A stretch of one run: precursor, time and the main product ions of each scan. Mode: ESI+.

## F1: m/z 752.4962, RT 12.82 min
164.0065 : 74 / 221.1767 : 56 / 228.0545 : 59 / 363.1716 : 63 / 373.2492 : 52 / 377.2045 : 54 /
384.2290 : 60 / 445.2658 : 52 / 523.5992 : 56 / 542.4985 : 63 / 589.5551 : 65 / 591.5718 : 66 /
611.5289 : 73 / 709.5148 : 62 / 712.5583 : 100 / 726.5555 : 83 / 730.0035 : 56 / 748.5251 : 79

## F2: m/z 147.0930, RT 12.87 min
103.9556 : 11 / 105.9527 : 12 / 106.0623 : 6 / 118.0667 : 6 / 120.0835 : 5 / 121.9675 : 13 /
122.0505 : 6 / 123.9661 : 13 / 131.9603 : 7 / 132.0773 : 7 / 133.0686 : 6 / 133.9585 : 8 /
134.0963 : 33 / 135.0618 : 5 / 135.1045 : 100 / 136.1069 : 5 / 144.9815 : 5 / 147.0926 : 13

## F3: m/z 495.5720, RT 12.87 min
145.0536 : 15 / 150.1307 : 10 / 156.0600 : 9 / 242.2835 : 11 / 270.3271 : 11 / 357.2603 : 12 /
376.1228 : 11 / 379.3138 : 7 / 429.3229 : 12 / 452.3190 : 10 / 453.3481 : 8 / 459.3852 : 9 /
488.7692 : 6 / 489.7376 : 7 / 493.0242 : 8 / 493.2894 : 8 / 493.3539 : 16 / 495.5673 : 100

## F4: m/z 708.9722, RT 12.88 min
111.1181 : 13 / 122.0616 : 16 / 124.9967 : 24 / 136.0605 : 13 / 184.0734 : 80 / 185.0754 : 61 /
186.0750 : 38 / 200.9513 : 14 / 354.2162 : 15 / 411.9120 : 14 / 630.7889 : 13 / 639.9388 : 12 /
680.0174 : 12 / 705.5786 : 100 / 706.4677 : 15 / 706.5842 : 25 / 706.9117 : 12 / 707.4702 : 24

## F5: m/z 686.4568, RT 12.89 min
158.9698 : 15 / 175.0999 : 12 / 221.1868 : 14 / 233.0859 : 12 / 244.9777 : 20 / 319.2958 : 12 /
323.0157 : 17 / 411.0239 : 12 / 492.1807 : 12 / 545.8300 : 12 / 580.7452 : 12 / 594.1589 : 12 /
616.8120 : 13 / 639.1688 : 12 / 644.9680 : 13 / 656.1603 : 13 / 683.4294 : 13 / 686.4501 : 100

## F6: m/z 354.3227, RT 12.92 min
98.9833 : 16 / 109.1007 : 7 / 124.9996 : 16 / 143.0924 : 8 / 148.0870 : 10 / 184.0737 : 100 /
185.0736 : 8 / 250.2569 : 7 / 256.2642 : 9 / 264.2664 : 60 / 265.2749 : 30 / 266.2805 : 8 /
295.2777 : 13 / 310.1063 : 8 / 313.2937 : 8 / 331.2999 : 13 / 343.2824 : 7 / 344.2935 : 8

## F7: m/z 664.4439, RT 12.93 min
184.0763 : 3 / 200.9493 : 3 / 226.9516 : 3 / 243.9471 : 3 / 264.2720 : 5 / 300.9336 : 4 /
311.2965 : 4 / 317.2118 : 3 / 352.9027 : 5 / 354.2386 : 4 / 496.8896 : 3 / 554.8827 : 3 /
557.1727 : 3 / 660.6544 : 3 / 661.5089 : 3 / 661.9611 : 3 / 662.4165 : 5 / 664.4359 : 100

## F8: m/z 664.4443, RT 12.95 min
195.1381 : 64 / 200.9493 : 71 / 264.2688 : 64 / 265.1657 : 65 / 287.2387 : 79 / 311.2943 : 100 /
357.1099 : 73 / 359.2205 : 64 / 374.9544 : 65 / 394.8813 : 65 / 493.3338 : 64 / 520.5162 : 74 /
530.4064 : 66 / 557.8165 : 66 / 583.9726 : 81 / 620.3957 : 73 / 626.1143 : 66 / 645.5444 : 71

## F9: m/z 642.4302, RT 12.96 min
153.0047 : 4 / 158.9639 : 3 / 177.1099 : 4 / 216.9205 : 4 / 235.9201 : 3 / 242.9442 : 4 /
325.1689 : 3 / 336.2613 : 3 / 413.1129 : 3 / 443.2859 : 4 / 466.8372 : 3 / 470.4174 : 4 /
600.8336 : 4 / 623.2244 : 4 / 637.2383 : 4 / 639.9540 : 4 / 640.4503 : 4 / 642.4237 : 100

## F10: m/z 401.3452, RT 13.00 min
120.0973 : 13 / 123.1148 : 19 / 141.0713 : 12 / 149.0962 : 12 / 157.0992 : 20 / 175.1105 : 13 /
184.0769 : 20 / 247.1812 : 12 / 255.0081 : 11 / 265.9646 : 14 / 365.3223 : 12 / 367.9926 : 11 /
369.7394 : 11 / 371.2563 : 13 / 378.8954 : 15 / 380.7510 : 11 / 399.2991 : 12 / 401.3421 : 100

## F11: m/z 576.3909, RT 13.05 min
200.0108 : 2 / 200.9490 : 3 / 226.9493 : 4 / 244.1895 : 2 / 256.0322 : 3 / 262.9051 : 3 /
312.9830 : 3 / 334.1768 : 2 / 354.0998 : 3 / 376.1844 : 3 / 412.9990 : 3 / 435.2936 : 3 /
463.2490 : 3 / 517.3892 : 3 / 562.1346 : 4 / 565.8981 : 3 / 574.4241 : 3 / 576.3828 : 100

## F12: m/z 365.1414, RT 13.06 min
150.1233 : 27 / 158.9613 : 100 / 184.0168 : 25 / 226.9474 : 21 / 270.1797 : 28 / 309.2201 : 30 /
309.9869 : 32 / 320.8694 : 20 / 321.2723 : 32 / 322.2683 : 42 / 323.1585 : 23 / 325.2171 : 37 /
327.2282 : 27 / 341.2351 : 25 / 347.2612 : 25 / 359.2459 : 25 / 363.1768 : 23 / 363.2395 : 61

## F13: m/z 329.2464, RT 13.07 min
118.0969 : 6 / 121.0982 : 10 / 163.1471 : 7 / 166.1630 : 5 / 173.0806 : 7 / 243.9004 : 8 /
261.1237 : 8 / 262.1345 : 5 / 268.2711 : 6 / 285.2822 : 13 / 286.2795 : 23 / 289.1609 : 7 /
309.3041 : 7 / 310.3095 : 7 / 327.1779 : 7 / 327.2298 : 17 / 327.3579 : 4 / 329.2416 : 100

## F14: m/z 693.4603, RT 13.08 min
105.0664 : 32 / 171.1042 : 30 / 189.1108 : 33 / 200.9436 : 35 / 211.0875 : 30 / 221.1292 : 30 /
226.0721 : 33 / 227.1339 : 30 / 329.2402 : 36 / 372.3037 : 34 / 484.3836 : 30 / 505.3459 : 44 /
505.3808 : 71 / 674.6409 : 34 / 689.4429 : 35 / 690.4559 : 59 / 691.4233 : 46 / 691.4891 : 100

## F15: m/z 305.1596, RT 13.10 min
119.0851 : 7 / 235.8801 : 10 / 285.2214 : 8 / 285.2853 : 12 / 290.1734 : 10 / 305.1569 : 100

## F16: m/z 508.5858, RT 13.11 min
135.0053 : 19 / 173.0778 : 14 / 218.9238 : 13 / 240.8483 : 12 / 264.2717 : 10 / 270.3071 : 11 /
270.9783 : 13 / 309.1953 : 13 / 310.8353 : 12 / 381.2616 : 13 / 400.9984 : 10 / 432.3793 : 10 /
438.8757 : 10 / 438.9090 : 12 / 447.3463 : 11 / 474.2964 : 14 / 506.7995 : 16 / 508.5818 : 100

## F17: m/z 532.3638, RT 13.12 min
129.9849 : 2 / 150.1256 : 2 / 158.9604 : 2 / 224.2383 : 3 / 226.9525 : 4 / 294.1636 : 3 /
394.8980 : 2 / 407.3720 : 3 / 466.2304 : 4 / 485.8427 : 2 / 496.8401 : 3 / 508.3553 : 3 /
521.3716 : 2 / 529.3153 : 3 / 530.2646 : 4 / 530.4953 : 2 / 530.7906 : 3 / 532.3571 : 100

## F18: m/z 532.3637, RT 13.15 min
135.0017 : 8 / 150.9806 : 10 / 158.9674 : 12 / 175.0368 : 9 / 216.9225 : 9 / 226.9498 : 20 /
252.8864 : 10 / 255.9433 : 12 / 338.9270 : 9 / 455.3548 : 9 / 462.8769 : 8 / 465.0030 : 9 /
488.3295 : 13 / 489.2579 : 10 / 495.0858 : 12 / 495.3427 : 9 / 529.3849 : 9 / 532.3583 : 100

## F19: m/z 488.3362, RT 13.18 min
107.9708 : 4 / 135.0017 : 3 / 158.9651 : 3 / 219.1805 : 3 / 226.9494 : 5 / 238.9257 : 3 /
270.9689 : 4 / 286.9420 : 5 / 340.0197 : 5 / 353.9242 : 4 / 404.4178 : 4 / 404.9142 : 4 /
419.3125 : 4 / 468.3737 : 3 / 471.7954 : 4 / 473.2533 : 3 / 485.3801 : 6 / 488.3311 : 100

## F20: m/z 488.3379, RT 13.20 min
107.9666 : 5 / 129.9916 : 5 / 151.9676 : 7 / 200.9528 : 7 / 216.9253 : 11 / 226.9597 : 6 /
270.1504 : 6 / 288.1534 : 7 / 336.9257 : 5 / 352.9019 : 8 / 355.9337 : 6 / 364.2835 : 9 /
371.3176 : 5 / 373.2183 : 5 / 427.1279 : 7 / 440.7418 : 9 / 486.7255 : 10 / 488.3315 : 100

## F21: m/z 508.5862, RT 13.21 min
100.9742 : 8 / 135.0037 : 9 / 136.1092 : 8 / 149.1302 : 6 / 176.0598 : 6 / 216.9234 : 7 /
218.9211 : 6 / 229.1045 : 9 / 253.0098 : 7 / 256.2744 : 8 / 256.3016 : 8 / 306.8974 : 8 /
436.2328 : 7 / 441.3330 : 7 / 465.3677 : 7 / 466.2955 : 10 / 471.7952 : 7 / 508.5820 : 100

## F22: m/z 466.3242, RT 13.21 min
116.0534 : 8 / 135.0086 : 6 / 194.9407 : 7 / 226.9557 : 6 / 243.9480 : 8 / 307.8744 : 8 /
330.9144 : 7 / 363.1487 : 7 / 391.2040 : 7 / 411.2256 : 8 / 423.3219 : 9 / 425.3324 : 7 /
426.1496 : 9 / 427.2390 : 7 / 446.2741 : 7 / 463.2964 : 8 / 464.5052 : 9 / 466.3177 : 100

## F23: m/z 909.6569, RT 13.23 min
135.0109 : 74 / 146.9804 : 71 / 158.9634 : 66 / 226.9527 : 87 / 233.1801 : 91 / 284.9967 : 69 /
306.9776 : 69 / 368.8750 : 66 / 387.1015 : 67 / 430.9245 : 89 / 470.2792 : 69 / 589.8304 : 81 /
605.3348 : 74 / 654.5354 : 66 / 694.8307 : 68 / 736.8428 : 87 / 837.6934 : 74 / 907.6198 : 100

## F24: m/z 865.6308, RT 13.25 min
184.0727 : 9 / 185.0782 : 7 / 190.0260 : 9 / 226.9495 : 6 / 311.9348 : 8 / 321.8577 : 8 /
345.1987 : 6 / 408.1882 : 6 / 497.1600 : 7 / 522.6011 : 7 / 667.4749 : 6 / 677.4403 : 8 /
725.5536 : 12 / 731.5525 : 7 / 841.9089 : 8 / 861.6060 : 10 / 862.6294 : 7 / 865.6200 : 100

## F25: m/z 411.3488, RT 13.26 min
122.0593 : 11 / 145.0655 : 9 / 158.9673 : 9 / 171.0964 : 11 / 179.0324 : 10 / 202.0708 : 10 /
207.0089 : 9 / 216.9175 : 8 / 217.0494 : 8 / 243.9439 : 7 / 256.0992 : 10 / 269.2091 : 9 /
283.2790 : 7 / 390.7632 : 12 / 409.2464 : 11 / 409.2907 : 9 / 409.3521 : 8 / 411.3434 : 100

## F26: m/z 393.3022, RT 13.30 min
125.0057 : 7 / 149.0230 : 23 / 150.0251 : 9 / 151.0319 : 7 / 158.9649 : 10 / 167.0324 : 16 /
170.0087 : 9 / 184.0725 : 8 / 198.1801 : 6 / 264.2721 : 6 / 268.9514 : 7 / 322.8584 : 4 /
348.1633 : 6 / 350.9688 : 4 / 377.2006 : 7 / 391.3183 : 5 / 393.2967 : 100

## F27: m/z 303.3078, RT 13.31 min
112.0747 : 94 / 199.1170 : 78 / 235.1291 : 100 / 301.1443 : 83 / 301.1684 : 91

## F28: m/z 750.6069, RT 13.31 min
120.9636 : 6 / 123.1149 : 6 / 127.1487 : 6 / 164.0050 : 9 / 184.0791 : 13 / 189.0097 : 7 /
202.9659 : 7 / 226.9563 : 7 / 301.9045 : 6 / 360.3273 : 6 / 413.2654 : 100 / 413.3230 : 6 /
414.2674 : 22 / 473.8292 : 6 / 612.4161 : 6 / 709.5136 : 7 / 710.3848 : 6 / 711.5334 : 6

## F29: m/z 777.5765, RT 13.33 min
138.1391 : 12 / 167.9792 : 11 / 184.0751 : 41 / 226.9588 : 16 / 232.9127 : 11 / 240.2067 : 12 /
365.8769 : 13 / 367.0770 : 10 / 479.2858 : 12 / 595.4455 : 11 / 645.5999 : 11 / 725.5580 : 26 /
733.5046 : 11 / 774.6171 : 24 / 775.5494 : 11 / 775.6055 : 17 / 775.7141 : 12 / 777.5649 : 100

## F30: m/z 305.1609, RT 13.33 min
91.0478 : 75 / 215.1858 : 57 / 303.1419 : 100

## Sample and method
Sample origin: Streptococcus vestibularis
Acquired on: maXis
Material: biofilm extract
Project: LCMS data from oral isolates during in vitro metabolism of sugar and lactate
